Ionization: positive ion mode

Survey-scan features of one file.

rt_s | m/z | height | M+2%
856 | 498.401 | 4.6e1 | -
856 | 401.286 | 3.0e1 | -
856 | 616.481 | 3.0e1 | -
857 | 141.985 | 6.6e1 | -
857 | 452.408 | 9.9e1 | -
857 | 475.406 | 4.0e1 | -
858 | 335.284 | 5.3e1 | -
858 | 450.414 | 4.1e1 | -
858 | 484.386 | 7.7e1 | -
858 | 487.360 | 4.3e1 | -
858 | 477.419 | 2.9e1 | -
859 | 141.982 | 8.0e1 | -
859 | 422.378 | 4.1e1 | -
859 | 616.482 | 3.6e1 | -
859 | 672.521 | 3.2e1 | -
859 | 410.350 | 5.4e1 | -
859 | 165.989 | 3.7e1 | -
859 | 399.315 | 3.0e1 | -
860 | 542.439 | 4.0e1 | -
860 | 436.392 | 3.3e1 | -
860 | 600.478 | 3.2e1 | -
860 | 584.480 | 3.5e1 | -
861 | 424.377 | 6.3e1 | -
861 | 380.331 | 3.6e1 | -
862 | 628.499 | 3.9e1 | -
862 | 144.983 | 3.6e1 | -
862 | 616.464 | 3.5e1 | -
862 | 528.419 | 8.5e1 | -
862 | 427.382 | 4.5e1 | -
863 | 790.586 | 4.4e1 | -
863 | 490.442 | 3.3e1 | -
863 | 474.415 | 3.0e1 | -
864 | 438.393 | 9.6e1 | -
864 | 440.356 | 5.5e1 | -
864 | 572.455 | 5.5e1 | -
864 | 571.467 | 4.7e1 | -
864 | 509.421 | 3.1e1 | -
864 | 379.309 | 3.7e1 | -
864 | 394.346 | 3.4e1 | -
864 | 491.440 | 2.9e1 | -
865 | 482.406 | 9.1e1 | -
865 | 141.986 | 6.8e1 | -
865 | 408.366 | 6.5e1 | -
865 | 149.953 | 4.9e1 | -
865 | 512.417 | 4.2e1 | -
865 | 174.963 | 3.3e1 | -
865 | 465.408 | 3.6e1 | -
865 | 492.457 | 3.6e1 | -
866 | 702.547 | 6.7e1 | -
866 | 454.371 | 4.9e1 | -
866 | 527.438 | 4.8e1 | -
866 | 584.474 | 4.1e1 | -
866 | 335.277 | 3.6e1 | -
866 | 615.496 | 3.9e1 | -
866 | 141.962 | 3.9e1 | -
866 | 423.349 | 3.8e1 | -
867 | 366.321 | 4.5e1 | -
867 | 149.026 | 4.2e1 | -
867 | 151.954 | 3.4e1 | -
867 | 483.409 | 3.8e1 | -
867 | 145.956 | 3.2e1 | -
867 | 586.460 | 2.9e1 | -
868 | 424.375 | 6.4e1 | -
868 | 454.434 | 5.1e1 | -
868 | 540.451 | 4.7e1 | -
868 | 142.992 | 4.0e1 | -
868 | 526.438 | 1.1e2 | -
868 | 452.412 | 9.6e1 | -
868 | 450.413 | 5.6e1 | -
868 | 530.459 | 3.7e1 | -
868 | 716.550 | 3.2e1 | -
869 | 438.393 | 1.1e2 | -
869 | 496.419 | 5.3e1 | -
869 | 149.023 | 3.9e1 | -
869 | 616.479 | 3.7e1 | -
869 | 466.428 | 5.9e1 | -
869 | 394.348 | 3.6e1 | -
869 | 488.413 | 3.5e1 | -
869 | 377.325 | 3.3e1 | -
870 | 484.392 | 8.4e1 | -
870 | 366.324 | 4.7e1 | -
870 | 502.437 | 3.0e1 | -
870 | 401.288 | 3.0e1 | -
871 | 478.436 | 5.8e1 | -
871 | 427.386 | 5.0e1 | -
871 | 465.410 | 4.6e1 | -
871 | 149.957 | 4.5e1 | -
871 | 584.485 | 4.0e1 | -
871 | 284.915 | 4.5e1 | -
871 | 440.431 | 4.4e1 | -
871 | 615.483 | 4.0e1 | -
871 | 421.354 | 4.0e1 | -
872 | 141.958 | 3.5e1 | -
872 | 241.884 | 3.1e1 | -
872 | 182.964 | 1.1e2 | -
872 | 476.427 | 5.2e1 | -
872 | 716.567 | 3.1e1 | -
873 | 440.354 | 5.8e1 | -
873 | 512.424 | 5.4e1 | -
874 | 702.537 | 6.9e1 | -
874 | 572.452 | 6.4e1 | -
874 | 366.319 | 5.5e1 | -
874 | 502.434 | 4.0e1 | -
874 | 367.189 | 3.4e1 | -
874 | 548.510 | 3.2e1 | -
874 | 468.415 | 6.8e1 | -
874 | 538.526 | 3.1e1 | -
874 | 445.324 | 3.0e1 | -
874 | 467.434 | 3.0e1 | -
874 | 174.961 | 2.9e1 | -
875 | 482.401 | 8.0e1 | -
875 | 396.341 | 5.2e1 | -
875 | 529.435 | 4.7e1 | -
875 | 462.405 | 4.4e1 | -
875 | 377.329 | 3.5e1 | -
875 | 536.512 | 3.3e1 | -
875 | 165.993 | 2.9e1 | -
876 | 527.442 | 3.7e1 | -
876 | 419.335 | 3.1e1 | -
876 | 396.334 | 4.9e1 | -
877 | 140.997 | 7.6e1 | -
877 | 366.325 | 4.3e1 | -
877 | 606.594 | 3.1e1 | -
877 | 436.390 | 3.5e1 | -
877 | 790.592 | 3.3e1 | -
878 | 528.415 | 7.7e1 | -
878 | 112.520 | 4.5e1 | -
878 | 439.390 | 3.9e1 | -
878 | 153.957 | 3.4e1 | -
878 | 454.377 | 5.3e1 | -
878 | 490.442 | 4.9e1 | -
878 | 480.454 | 4.8e1 | -
879 | 144.986 | 3.6e1 | -
879 | 790.592 | 3.3e1 | -
880 | 243.888 | 6.8e1 | -
880 | 615.488 | 4.2e1 | -
880 | 506.466 | 4.0e1 | -
880 | 401.292 | 3.9e1 | -
880 | 594.582 | 3.8e1 | -
880 | 477.421 | 3.6e1 | -
880 | 538.540 | 3.5e1 | -
880 | 522.495 | 3.2e1 | -
880 | 592.596 | 2.9e1 | -
880 | 408.363 | 5.8e1 | -
880 | 584.472 | 5.0e1 | -
880 | 149.024 | 4.4e1 | -
880 | 516.450 | 3.0e1 | -
881 | 494.471 | 4.4e1 | -
881 | 439.398 | 3.1e1 | -
881 | 421.357 | 3.8e1 | -
882 | 746.566 | 5.3e1 | -
882 | 396.342 | 5.0e1 | -
882 | 504.459 | 4.8e1 | -
882 | 600.469 | 4.1e1 | -
882 | 427.386 | 3.6e1 | -
882 | 313.908 | 2.9e1 | -
882 | 572.455 | 7.0e1 | -
882 | 524.511 | 4.2e1 | -
882 | 508.480 | 4.1e1 | -
882 | 419.349 | 3.7e1 | -
882 | 532.488 | 3.4e1 | -
882 | 499.400 | 2.9e1 | -
882 | 703.535 | 2.9e1 | -
883 | 438.389 | 9.0e1 | -
883 | 440.365 | 7.4e1 | -
883 | 637.310 | 6.4e1 | -
883 | 578.566 | 3.6e1 | -
883 | 440.427 | 3.6e1 | -
883 | 366.317 | 4.7e1 | -
883 | 508.491 | 4.4e1 | -
883 | 422.373 | 4.3e1 | -
883 | 335.274 | 4.2e1 | -
883 | 423.343 | 3.6e1 | -
883 | 538.533 | 3.5e1 | -
883 | 487.377 | 3.5e1 | -
883 | 245.881 | 3.2e1 | -
884 | 256.265 | 1.1e2 | -
884 | 482.412 | 8.6e1 | -
884 | 223.990 | 8.5e1 | -
884 | 357.266 | 3.1e1 | -
884 | 503.430 | 3.0e1 | -
884 | 469.314 | 3.8e1 | -
884 | 156.993 | 2.9e1 | -
885 | 467.449 | 3.8e1 | -
885 | 379.313 | 3.7e1 | -
885 | 411.361 | 3.1e1 | -
885 | 790.601 | 3.0e1 | -
885 | 151.951 | 2.9e1 | -
885 | 477.426 | 2.9e1 | -
885 | 484.391 | 9.4e1 | -
885 | 143.960 | 7.5e1 | -
885 | 506.476 | 4.7e1 | -
885 | 145.958 | 4.6e1 | -
885 | 488.424 | 3.7e1 | -
885 | 495.471 | 3.5e1 | -
886 | 494.475 | 5.6e1 | -
886 | 422.367 | 4.0e1 | -
886 | 426.410 | 3.9e1 | -
886 | 628.501 | 3.2e1 | -
886 | 286.905 | 3.0e1 | -
